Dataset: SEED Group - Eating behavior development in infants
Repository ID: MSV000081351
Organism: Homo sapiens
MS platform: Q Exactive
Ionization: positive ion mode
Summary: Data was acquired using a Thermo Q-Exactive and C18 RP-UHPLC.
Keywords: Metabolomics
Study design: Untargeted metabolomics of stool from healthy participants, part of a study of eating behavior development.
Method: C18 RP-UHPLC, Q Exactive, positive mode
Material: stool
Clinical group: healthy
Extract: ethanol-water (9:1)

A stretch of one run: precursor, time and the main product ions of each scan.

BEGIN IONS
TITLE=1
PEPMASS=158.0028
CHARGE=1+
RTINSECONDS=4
55.9349 50
78.9972 107
97.0076 405
106.9919 491
125.0025 999
128.9507 62
135.9453 29
146.9612 32
153.9559 21
END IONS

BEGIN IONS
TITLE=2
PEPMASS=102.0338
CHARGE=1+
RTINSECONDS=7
55.0547 26
56.9653 999
60.0448 30
60.9581 25
70.0129 110
78.9973 29
79.0180 640
83.0492 21
84.9598 209
85.0285 22
88.0232 250
97.0076 180
END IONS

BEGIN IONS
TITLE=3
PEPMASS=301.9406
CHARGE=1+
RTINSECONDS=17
62.9822 23
80.9481 20
96.9218 213
98.9190 80
122.9245 75
149.9929 247
150.0134 21
150.9768 33
162.0503 115
165.0135 87
165.9666 999
165.9878 276
166.9509 246
166.9717 42
176.0087 50
233.0865 27
234.0148 28
END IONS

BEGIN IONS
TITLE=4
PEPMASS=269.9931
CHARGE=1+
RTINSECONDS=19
56.9653 29
96.0444 82
104.9924 64
108.0445 25
124.0393 36
131.0015 178
134.0189 999
135.0029 486
136.0483 68
137.0717 41
149.0123 476
150.0155 29
156.0634 27
157.1084 33
167.0226 116
177.0071 653
178.0105 57
195.0177 150
202.0685 25
202.9175 34
223.0491 55
247.0156 25
END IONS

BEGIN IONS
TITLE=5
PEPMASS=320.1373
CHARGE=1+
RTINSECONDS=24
56.9652 97
86.0965 59
100.9910 95
119.0016 185
132.1019 39
137.0121 49
145.0173 85
147.0503 42
163.0278 543
181.0384 95
189.0434 396
191.0765 114
192.0781 26
195.0362 39
205.0205 29
207.0541 999
208.0574 37
223.0312 62
225.0645 38
257.0184 67
275.0283 100
320.1379 622
END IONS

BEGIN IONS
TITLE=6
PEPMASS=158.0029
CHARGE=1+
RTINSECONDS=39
55.9349 45
70.0654 61
78.9971 81
84.9598 20
97.0076 412
100.0242 21
106.9919 437
112.0756 208
112.1120 43
125.0025 999
128.9507 46
135.9453 24
137.0304 29
139.0753 21
146.9613 33
END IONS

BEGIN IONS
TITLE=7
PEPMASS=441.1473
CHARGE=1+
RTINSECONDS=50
55.0547 42
85.0284 43
119.0013 33
163.0277 211
181.0392 37
189.0437 142
207.0542 294
233.0697 410
240.0753 64
251.0800 262
261.1306 35
277.0954 999
278.0996 45
301.0862 29
350.1231 31
441.1467 586
END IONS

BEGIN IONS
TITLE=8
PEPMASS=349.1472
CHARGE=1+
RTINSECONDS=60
86.0965 6
175.0337 7
199.1692 8
217.1046 24
221.0156 7
239.0259 15
259.1143 10
275.1097 184
276.1130 10
349.1469 999
END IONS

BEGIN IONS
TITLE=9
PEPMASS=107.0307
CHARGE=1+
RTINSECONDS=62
56.9653 740
57.0339 28
60.9581 32
62.0023 43
66.0048 20
70.0655 32
71.0073 23
74.9755 73
75.0099 348
78.9972 46
79.0545 47
80.0497 51
82.0179 25
84.0151 999
87.0042 34
88.0757 45
88.9527 57
90.0150 33
93.0203 430
97.0076 270
END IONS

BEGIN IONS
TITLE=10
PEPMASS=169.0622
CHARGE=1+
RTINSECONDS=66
56.9653 129
70.0654 38
84.9598 291
85.9631 44
86.9558 53
86.9641 32
98.0601 43
102.9703 66
120.9808 28
124.0757 30
125.0359 105
126.0550 99
128.0193 47
138.0437 329
146.9966 47
147.0489 99
150.0913 54
151.0867 28
152.0343 92
152.0706 40
160.0569 999
163.0276 57
END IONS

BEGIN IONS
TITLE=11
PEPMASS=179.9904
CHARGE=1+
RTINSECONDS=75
56.9653 57
84.0809 26
84.9599 106
102.9701 25
106.0654 28
108.0444 187
111.9685 34
112.0757 31
122.0602 21
134.0601 83
152.0707 190
156.9746 73
161.9580 23
162.0913 57
174.9851 999
175.9842 24
END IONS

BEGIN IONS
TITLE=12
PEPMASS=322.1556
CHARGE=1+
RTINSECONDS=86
303.1409 999
304.1443 302
305.1463 25
322.1555 195
END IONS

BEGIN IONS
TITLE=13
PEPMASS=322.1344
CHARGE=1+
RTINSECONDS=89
163.0278 55
189.0436 30
207.0542 69
233.0697 76
251.0801 43
277.0956 75
303.1410 999
304.1445 259
322.1344 222
END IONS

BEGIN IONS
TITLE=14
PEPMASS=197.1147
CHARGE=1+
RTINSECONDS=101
56.9653 44
70.0660 24
72.0809 33
84.9598 72
89.0596 31
90.0632 23
95.0860 21
102.9704 26
136.0761 36
139.0730 295
150.0916 35
152.1076 20
156.9742 79
168.1019 38
170.1175 21
174.9850 999
175.0258 23
179.9898 46
197.1145 672
END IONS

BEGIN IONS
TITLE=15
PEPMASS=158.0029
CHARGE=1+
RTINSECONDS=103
55.9349 87
56.9653 61
78.9972 71
84.0808 23
84.9598 77
86.0965 21
87.0442 29
97.0077 402
106.9920 420
107.0493 20
112.0758 27
112.1121 50
125.0026 999
125.9611 21
128.9507 89
135.9454 49
146.9614 62
153.9561 35
END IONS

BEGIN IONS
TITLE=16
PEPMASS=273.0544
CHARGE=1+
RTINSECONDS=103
56.9653 311
84.9598 112
127.0392 38
165.0223 100
183.0330 436
185.0121 87
197.0125 49
201.0435 378
203.0226 64
204.9333 44
209.0116 52
214.9173 36
227.0230 999
228.0268 41
232.9284 213
245.0333 917
246.0376 42
247.9498 46
250.0390 115
250.9385 113
256.9557 51
268.0492 62
END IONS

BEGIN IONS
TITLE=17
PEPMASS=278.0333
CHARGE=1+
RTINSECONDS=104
56.9652 374
84.9598 306
107.0493 207
165.0221 80
183.0331 398
201.0431 300
209.0121 424
210.9657 103
213.9230 252
218.0179 274
219.9715 266
227.0230 999
228.9766 81
235.9516 165
236.9497 253
237.0075 731
245.0332 806
248.9401 146
254.9115 119
255.0177 462
256.0557 95
259.1153 208
END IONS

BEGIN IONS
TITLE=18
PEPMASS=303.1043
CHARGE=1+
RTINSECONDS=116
56.9653 9
86.0967 11
98.0965 8
137.0579 8
144.1019 41
171.0263 16
179.0682 13
187.0585 6
201.0734 7
215.0523 13
221.0156 109
231.0845 10
239.0260 178
257.0376 13
259.0787 116
260.0823 7
261.0437 7
263.0260 6
279.0585 5
281.0359 15
285.1235 7
303.1050 999
END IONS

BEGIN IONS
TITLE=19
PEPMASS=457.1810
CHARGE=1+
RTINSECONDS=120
87.0443 25
89.0599 22
101.0601 29
243.1197 24
287.1460 59
305.1560 30
331.1724 81
375.2003 20
393.2097 999
394.2135 79
411.1396 69
439.1704 166
457.1807 822
END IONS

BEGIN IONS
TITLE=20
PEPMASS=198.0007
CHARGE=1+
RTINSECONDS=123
56.9653 51
70.0654 61
84.9597 83
87.0442 49
125.0026 35
126.0439 78
138.0915 40
139.0514 50
145.0511 38
153.0310 34
156.9746 79
160.0570 40
161.0648 108
167.0647 74
170.1175 49
174.9850 999
175.0279 36
175.9555 46
176.0701 80
179.9899 39
189.0778 68
198.0009 344
END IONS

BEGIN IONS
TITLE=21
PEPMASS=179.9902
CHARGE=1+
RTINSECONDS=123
56.9641 72
56.9672 29
84.0796 33
84.9585 123
94.0639 220
106.0640 27
108.0444 211
111.9685 46
112.0756 35
121.0649 388
134.0601 100
135.0913 47
136.0756 39
138.0914 212
152.0706 185
156.9744 79
161.9583 28
162.0550 42
162.0915 85
163.0865 27
174.9850 999
175.0269 42
END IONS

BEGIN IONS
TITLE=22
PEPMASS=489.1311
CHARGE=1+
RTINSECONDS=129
130.0864 13
163.0279 46
189.0436 51
207.0540 111
233.0697 251
251.0801 139
259.0849 54
277.0956 170
303.1114 26
321.1222 72
365.1481 113
393.2093 27
394.2129 49
395.2153 18
409.1752 420
410.1791 32
430.8506 12
489.1312 999
END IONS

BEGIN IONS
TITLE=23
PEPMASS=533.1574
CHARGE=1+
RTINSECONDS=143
89.0596 30
163.0280 91
189.0433 67
207.0541 157
233.0696 343
251.0800 171
259.0853 59
277.0954 246
303.1109 52
321.1216 63
365.1482 56
409.1741 88
437.2356 683
453.2024 402
454.2043 37
533.1573 999
END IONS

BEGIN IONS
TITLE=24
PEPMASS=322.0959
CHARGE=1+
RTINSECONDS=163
56.9654 21
70.0655 29
81.0700 27
84.0808 29
116.0706 45
130.0861 23
137.0461 65
164.0704 23
221.0474 77
230.1747 34
237.0801 77
239.0591 752
240.0621 44
255.0902 45
257.0694 226
277.0960 27
281.0691 241
299.0797 999
300.0836 81
317.0896 60
END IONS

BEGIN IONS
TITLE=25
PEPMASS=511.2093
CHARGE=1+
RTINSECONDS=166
56.9653 12
100.9908 11
119.0016 19
145.0173 13
163.0278 76
177.0433 24
181.0382 13
189.0435 49
207.0541 103
221.0700 22
233.0696 139
247.0851 15
251.0801 67
259.0842 15
277.0952 69
291.1114 12
303.1090 12
321.1216 16
365.1493 18
409.1748 44
453.2021 21
511.2102 999
END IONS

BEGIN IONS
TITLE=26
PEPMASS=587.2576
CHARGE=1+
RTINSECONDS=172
119.0017 29
145.0170 27
163.0279 161
181.0384 30
189.0434 125
207.0541 295
233.0698 502
251.0801 265
259.0854 54
277.0956 439
303.1108 88
321.1219 153
347.1377 71
365.1490 66
391.1657 34
409.1749 33
453.2010 37
497.2270 95
541.2532 999
542.2565 99
END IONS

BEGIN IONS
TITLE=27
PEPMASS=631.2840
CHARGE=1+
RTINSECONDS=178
100.9912 34
119.0017 51
145.0172 58
163.0278 270
181.0385 54
189.0434 217
207.0541 492
233.0697 795
251.0801 375
259.0850 81
277.0955 567
303.1104 80
321.1217 210
347.1378 91
365.1483 109
391.1651 84
409.1750 55
435.1917 35
497.2268 42
541.2542 83
585.2800 999
586.2825 134
END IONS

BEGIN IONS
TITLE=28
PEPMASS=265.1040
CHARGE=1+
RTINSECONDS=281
55.0547 170
56.9652 305
67.0545 178
69.0702 245
79.0545 151
81.0701 334
83.0856 148
93.0701 199
95.0854 253
98.9754 329
107.0856 210
116.9858 310
119.0858 154
134.9955 281
177.0072 165
224.1251 194
232.1221 233
241.1274 197
244.1399 324
245.1485 177
253.1457 265
265.1044 999
END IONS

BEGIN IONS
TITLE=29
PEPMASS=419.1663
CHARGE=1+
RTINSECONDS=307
161.1325 27
221.1536 41
337.1122 45
355.1245 61
364.1310 30
373.1357 536
374.1387 41
391.1464 999
392.1497 76
396.1510 23
409.1570 108
414.1623 59
END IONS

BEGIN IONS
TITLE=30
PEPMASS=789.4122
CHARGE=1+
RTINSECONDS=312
79.0544 20
81.0700 22
87.0442 37
89.0597 74
133.0858 45
163.0279 46
189.0432 54
207.0541 116
233.0696 214
251.0797 101
259.0851 45
271.1903 20
277.0952 172
295.2261 24
303.1110 26
321.1214 195
343.1315 43
365.1484 999
366.1507 51
491.2534 23
789.4194 40
END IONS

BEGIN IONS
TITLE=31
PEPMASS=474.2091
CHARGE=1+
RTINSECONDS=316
351.1278 46
369.1401 51
387.1514 439
388.1548 34
405.1620 999
406.1651 81
410.1670 54
423.1723 92
428.1777 132
END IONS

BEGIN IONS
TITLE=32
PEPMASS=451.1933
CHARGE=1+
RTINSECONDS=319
351.1277 32
387.1513 159
405.1620 999
406.1651 80
410.1672 29
423.1726 124
428.1793 128
446.1909 50
END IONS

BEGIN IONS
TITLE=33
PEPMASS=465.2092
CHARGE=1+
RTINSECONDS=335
365.1432 50
383.1562 48
401.1670 384
402.1702 33
419.1776 999
420.1810 75
424.1833 50
437.1890 118
442.1952 146
460.2066 43
END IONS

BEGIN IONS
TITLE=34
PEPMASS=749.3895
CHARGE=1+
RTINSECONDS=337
57.0703 32
71.0858 32
81.0700 28
87.0442 47
89.0597 223
115.0756 40
133.0859 100
177.1121 28
185.1536 747
186.1571 119
232.9791 57
250.9894 99
365.1430 45
383.1560 39
401.1671 391
419.1775 999
420.1808 85
437.1882 116
461.2042 41
611.3815 63
629.3915 118
727.3560 32
END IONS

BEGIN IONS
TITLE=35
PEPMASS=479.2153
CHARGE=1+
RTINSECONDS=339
81.0700 45
83.0492 30
89.0597 38
91.0542 29
93.0699 39
95.0856 45
105.0699 28
109.1012 37
119.0855 27
121.1012 32
133.1012 35
147.1168 33
203.1796 53
241.9822 27
269.2107 37
405.1909 33
415.1729 204
433.1837 999
434.1869 96
438.1889 157
451.1941 38
456.1996 184
END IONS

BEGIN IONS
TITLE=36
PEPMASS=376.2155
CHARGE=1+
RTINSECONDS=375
95.0840 26
109.0997 39
123.1151 37
179.1794 46
317.1783 456
318.1818 35
335.1890 999
336.1922 72
353.2000 152
358.2051 24
END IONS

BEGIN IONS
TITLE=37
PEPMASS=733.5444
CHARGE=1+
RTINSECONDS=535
59.0496 152
81.0703 71
89.0598 269
103.9146 80
133.0858 108
184.0731 272
199.1699 68
227.2016 128
250.9305 76
410.2965 70
495.3011 73
733.5513 999
END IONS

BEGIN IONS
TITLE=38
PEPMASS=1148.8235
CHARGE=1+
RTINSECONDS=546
57.0704 25
87.0442 25
89.0596 54
95.0857 29
133.0861 23
199.1693 244
227.2008 999
228.2044 41
255.2318 271
END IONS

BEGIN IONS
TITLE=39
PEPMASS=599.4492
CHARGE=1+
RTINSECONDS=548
287.1455 13
599.4490 999
END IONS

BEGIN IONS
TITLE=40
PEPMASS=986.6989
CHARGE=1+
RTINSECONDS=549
57.0704 26
81.0700 29
87.0441 26
89.0596 49
95.0855 77
109.1015 24
119.0853 25
171.1381 159
199.1330 25
199.1696 231
227.2007 999
228.2044 27
255.2314 141
283.2627 117
285.2050 199
END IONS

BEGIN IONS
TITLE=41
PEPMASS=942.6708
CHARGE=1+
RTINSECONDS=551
57.0704 30
67.0547 20
71.0857 21
81.0701 38
89.0599 70
95.0857 37
109.1015 23
133.0860 24
171.1378 266
199.1331 31
199.1691 317
227.2007 999
228.2040 69
255.2321 137
283.2632 192
285.2056 262
775.5404 20
END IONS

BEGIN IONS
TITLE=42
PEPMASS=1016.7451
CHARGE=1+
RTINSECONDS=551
57.0704 27
89.0597 26
95.0855 24
171.1379 33
199.1693 270
227.2008 999
228.2042 54
255.2318 234
283.2628 27
END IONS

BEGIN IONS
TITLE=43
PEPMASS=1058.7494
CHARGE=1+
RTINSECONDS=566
57.0706 25
67.0548 39
87.0442 88
89.0600 27
95.0854 24
109.1012 40
171.1382 40
199.1328 274
199.1695 49
215.1274 156
227.2007 999
227.2226 38
255.2321 248
283.2629 89
301.1588 22
336.3196 21
861.1418 26
END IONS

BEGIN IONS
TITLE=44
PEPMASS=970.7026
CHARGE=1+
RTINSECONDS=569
73.0288 43
81.0701 22
87.0442 42
89.0597 44
99.0441 23
109.1013 37
133.0856 22
171.1382 48
199.1330 247
199.1693 70
215.1278 146
227.2009 999
228.2041 55
255.2323 216
283.2628 63
285.2032 41
313.2365 22
END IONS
